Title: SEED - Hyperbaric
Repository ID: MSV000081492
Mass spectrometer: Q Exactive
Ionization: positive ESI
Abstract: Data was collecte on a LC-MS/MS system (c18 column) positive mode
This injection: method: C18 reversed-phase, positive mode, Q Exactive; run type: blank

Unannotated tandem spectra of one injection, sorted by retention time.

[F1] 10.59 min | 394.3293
strong (>30%): 227.201 394.330
medium (5-30%): 80.948 89.059 90.977 129.987 139.892 217.851 228.205
weak (<5%): 53.918

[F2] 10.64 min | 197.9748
strong (>30%): 62.982 129.987
medium (5-30%): 90.977
weak (<5%): 50.058 177.879

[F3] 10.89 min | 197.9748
strong (>30%): 62.982 129.988
weak (<5%): 90.976

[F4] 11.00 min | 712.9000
strong (>30%): 129.988 197.975 265.963
medium (5-30%): 62.982 90.977 158.964 222.868 226.951 236.987 304.973

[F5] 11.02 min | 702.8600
strong (>30%): 90.977 158.964 226.951
medium (5-30%): 362.928
weak (<5%): 62.944 226.271 284.075 358.856 634.821

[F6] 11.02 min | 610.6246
strong (>30%): 282.278 299.304 309.326 310.309 565.566
medium (5-30%): 281.294 283.281 311.313 327.337 566.573

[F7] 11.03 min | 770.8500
strong (>30%): 90.977 158.964 226.952
medium (5-30%): 131.096 165.200 165.943 273.311 362.926 763.835
weak (<5%): 84.045

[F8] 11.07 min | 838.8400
strong (>30%): 90.977 158.964 226.951
medium (5-30%): 101.930 138.971 362.926 430.915 489.945 671.769
weak (<5%): 59.955

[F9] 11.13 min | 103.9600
strong (>30%): 62.929
medium (5-30%): 58.066 59.061 64.016

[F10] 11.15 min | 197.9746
strong (>30%): 62.982 129.988
medium (5-30%): 90.977
weak (<5%): 76.036 106.048 153.922

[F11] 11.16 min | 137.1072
strong (>30%): 137.107
medium (5-30%): 111.055
weak (<5%): 103.117

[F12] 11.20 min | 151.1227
strong (>30%): 151.123
medium (5-30%): 88.004 124.087
weak (<5%): 52.963 66.917 88.897 89.060 130.848
